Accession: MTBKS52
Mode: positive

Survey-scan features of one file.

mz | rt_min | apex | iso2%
631.590 | 17.36 | 2.8e1 | -
560.515 | 17.36 | 2.5e1 | -
539.536 | 17.36 | 1.7e1 | -
500.517 | 17.36 | 9.1e0 | -
635.633 | 17.37 | 3.5e1 | -
630.606 | 17.37 | 3.1e1 | -
538.546 | 17.37 | 2.8e1 | -
567.572 | 17.37 | 2.7e1 | -
443.336 | 17.37 | 2.6e1 | -
711.662 | 17.37 | 1.5e1 | -
250.185 | 17.37 | 1.5e1 | -
593.591 | 17.38 | 3.6e1 | -
581.579 | 17.38 | 3.4e1 | -
770.745 | 17.38 | 1.4e1 | -
659.641 | 17.39 | 2.8e1 | -
487.363 | 17.39 | 2.5e1 | -
574.546 | 17.39 | 2.5e1 | -
441.302 | 17.39 | 1.6e1 | -
102.088 | 17.39 | 1.5e1 | -
573.513 | 17.39 | 2.7e1 | -
574.524 | 17.39 | 2.7e1 | -
575.533 | 17.39 | 2.3e1 | -
677.673 | 17.39 | 2.3e1 | -
587.531 | 17.40 | 2.7e1 | -
748.745 | 17.40 | 2.6e1 | -
734.739 | 17.40 | 2.5e1 | -
217.102 | 17.40 | 2.0e1 | -
503.428 | 17.40 | 1.2e1 | -
520.491 | 17.41 | 1.9e1 | -
103.956 | 17.41 | 1.5e1 | -
111.022 | 17.41 | 1.1e1 | -
621.417 | 17.42 | 1.6e1 | -
545.495 | 17.42 | 1.4e1 | -
525.522 | 17.42 | 1.3e1 | -
538.536 | 17.43 | 3.7e1 | -
623.632 | 17.43 | 3.6e1 | -
682.655 | 17.43 | 3.0e1 | -
661.642 | 17.44 | 2.9e1 | -
548.509 | 17.44 | 2.9e1 | -
684.642 | 17.44 | 2.7e1 | -
735.693 | 17.44 | 2.4e1 | -
691.647 | 17.44 | 1.5e1 | -
750.519 | 17.44 | 1.0e1 | -
593.578 | 17.44 | 3.6e1 | -
630.585 | 17.44 | 3.6e1 | -
549.510 | 17.44 | 3.2e1 | -
480.458 | 17.44 | 1.3e1 | -
619.444 | 17.44 | 1.2e1 | -
226.956 | 17.45 | 3.0e1 | -
551.544 | 17.45 | 2.8e1 | -
626.657 | 17.45 | 1.8e1 | -
536.515 | 17.46 | 3.6e1 | -
603.560 | 17.46 | 3.5e1 | -
637.625 | 17.46 | 3.1e1 | -
522.512 | 17.46 | 2.6e1 | -
626.562 | 17.46 | 2.2e1 | -
505.448 | 17.46 | 1.7e1 | -
542.579 | 17.46 | 1.4e1 | -
136.025 | 17.46 | 1.3e1 | -
613.550 | 17.47 | 2.8e1 | -
508.483 | 17.47 | 2.3e1 | -
466.433 | 17.47 | 1.2e1 | -
635.633 | 17.48 | 3.5e1 | -
602.565 | 17.48 | 3.4e1 | -
560.521 | 17.48 | 2.4e1 | -
554.565 | 17.49 | 3.7e1 | -
633.617 | 17.49 | 3.6e1 | -
265.971 | 17.49 | 2.8e1 | -
129.994 | 17.49 | 2.3e1 | -
732.740 | 17.49 | 1.8e1 | -
557.474 | 17.49 | 1.6e1 | -
493.453 | 17.49 | 7.1e0 | -
621.618 | 17.50 | 3.9e1 | -
649.638 | 17.50 | 3.7e1 | -
652.668 | 17.50 | 3.4e1 | -
561.511 | 17.50 | 2.8e1 | -
627.561 | 17.50 | 2.3e1 | -
625.648 | 17.50 | 1.6e1 | -
541.560 | 17.50 | 1.6e1 | -
259.158 | 17.50 | 1.3e1 | -
589.551 | 17.50 | 3.3e1 | -
588.557 | 17.50 | 3.1e1 | -
551.540 | 17.50 | 2.1e1 | -
605.586 | 17.51 | 3.3e1 | -
684.630 | 17.51 | 2.4e1 | -
535.500 | 17.51 | 2.2e1 | -
547.499 | 17.51 | 2.0e1 | -
147.931 | 17.51 | 1.1e1 | -
550.537 | 17.52 | 3.3e1 | -
643.600 | 17.52 | 2.6e1 | -
716.703 | 17.52 | 2.3e1 | -
454.432 | 17.52 | 9.1e0 | -
614.555 | 17.53 | 2.8e1 | -
570.571 | 17.53 | 2.3e1 | -
738.690 | 17.53 | 2.2e1 | -
746.693 | 17.53 | 2.1e1 | -
124.087 | 17.53 | 1.3e1 | -
273.170 | 17.54 | 3.8e1 | -
656.610 | 17.54 | 2.6e1 | -
659.627 | 17.54 | 2.5e1 | -
438.386 | 17.54 | 9.1e0 | -
645.606 | 17.55 | 3.6e1 | -
690.684 | 17.55 | 3.2e1 | -
675.662 | 17.55 | 2.6e1 | -
518.465 | 17.55 | 1.7e1 | -
494.473 | 17.55 | 1.6e1 | -
331.219 | 17.55 | 1.6e1 | -
528.559 | 17.55 | 1.1e1 | -
493.461 | 17.55 | 1.0e1 | -
562.532 | 17.55 | 3.3e1 | -
689.673 | 17.55 | 3.1e1 | -
173.084 | 17.55 | 1.0e1 | -
813.702 | 17.56 | 1.9e1 | -
399.312 | 17.56 | 1.9e1 | -
526.541 | 17.56 | 1.7e1 | -
800.732 | 17.56 | 9.7e0 | -
607.588 | 17.57 | 3.3e1 | -
128.142 | 17.57 | 3.0e1 | -
657.613 | 17.57 | 2.6e1 | -
629.587 | 17.57 | 2.3e1 | -
782.726 | 17.57 | 1.3e1 | -
112.112 | 17.57 | 7.8e0 | -
172.189 | 17.58 | 3.2e1 | -
557.493 | 17.58 | 1.0e1 | -
776.719 | 17.58 | 9.1e0 | -
618.603 | 17.59 | 3.8e1 | -
145.991 | 17.60 | 3.1e1 | -
569.497 | 17.60 | 9.4e0 | -
664.668 | 17.61 | 3.5e1 | -
149.936 | 17.61 | 1.0e1 | -
654.616 | 17.61 | 3.3e1 | -
141.145 | 17.61 | 1.7e1 | -
530.467 | 17.61 | 1.3e1 | -
631.585 | 17.62 | 3.5e1 | -
536.521 | 17.62 | 3.2e1 | -
720.682 | 17.62 | 3.1e1 | -
591.562 | 17.62 | 3.0e1 | -
600.539 | 17.62 | 1.9e1 | -
665.599 | 17.63 | 3.1e1 | -
589.551 | 17.63 | 2.8e1 | -
587.521 | 17.63 | 2.6e1 | -
903.766 | 17.63 | 1.0e1 | -
634.881 | 17.64 | 3.5e1 | -
129.991 | 17.64 | 3.0e1 | -
724.702 | 17.64 | 2.9e1 | -
702.871 | 17.64 | 2.9e1 | -
326.885 | 17.64 | 2.4e1 | -
401.937 | 17.64 | 2.1e1 | -
671.624 | 17.64 | 1.8e1 | -
938.791 | 17.64 | 1.3e1 | -
157.087 | 17.64 | 1.3e1 | -
469.930 | 17.65 | 3.3e1 | -
619.589 | 17.65 | 3.0e1 | -
718.686 | 17.65 | 2.9e1 | -
617.572 | 17.65 | 2.8e1 | -
770.860 | 17.65 | 2.7e1 | -
701.666 | 17.65 | 2.3e1 | -
605.905 | 17.65 | 1.9e1 | -
906.822 | 17.65 | 1.4e1 | -
698.641 | 17.66 | 2.2e1 | -
537.512 | 17.66 | 1.9e1 | -
547.496 | 17.66 | 1.4e1 | -
870.776 | 17.66 | 1.4e1 | -
796.784 | 17.66 | 1.1e1 | -
566.893 | 17.66 | 3.8e1 | -
672.632 | 17.66 | 3.5e1 | -
565.548 | 17.66 | 3.3e1 | -
401.946 | 17.66 | 2.3e1 | -
673.891 | 17.66 | 2.1e1 | -
612.563 | 17.66 | 1.7e1 | -
575.528 | 17.67 | 2.6e1 | -
535.498 | 17.67 | 2.5e1 | -
750.727 | 17.67 | 2.4e1 | -
581.585 | 17.68 | 3.3e1 | -
661.635 | 17.68 | 3.1e1 | -
508.476 | 17.68 | 1.9e1 | -
548.515 | 17.69 | 3.6e1 | -
552.559 | 17.69 | 3.4e1 | -
507.467 | 17.69 | 1.5e1 | -
250.184 | 17.69 | 1.3e1 | -
637.638 | 17.70 | 3.8e1 | -
526.531 | 17.70 | 3.0e1 | -
658.613 | 17.70 | 2.9e1 | -
597.614 | 17.70 | 1.9e1 | -
634.871 | 17.70 | 1.8e1 | -
688.669 | 17.71 | 3.6e1 | -
689.663 | 17.71 | 2.7e1 | -
585.522 | 17.71 | 2.2e1 | -
665.696 | 17.71 | 2.1e1 | -
747.690 | 17.71 | 1.9e1 | -
645.616 | 17.72 | 3.9e1 | -
649.633 | 17.72 | 3.7e1 | -
691.662 | 17.72 | 2.7e1 | -
740.674 | 17.72 | 1.4e1 | -
631.593 | 17.72 | 3.7e1 | -
591.571 | 17.72 | 3.2e1 | -
551.534 | 17.72 | 3.0e1 | -
712.653 | 17.72 | 2.0e1 | -
504.459 | 17.72 | 1.5e1 | -
500.510 | 17.72 | 1.1e1 | -
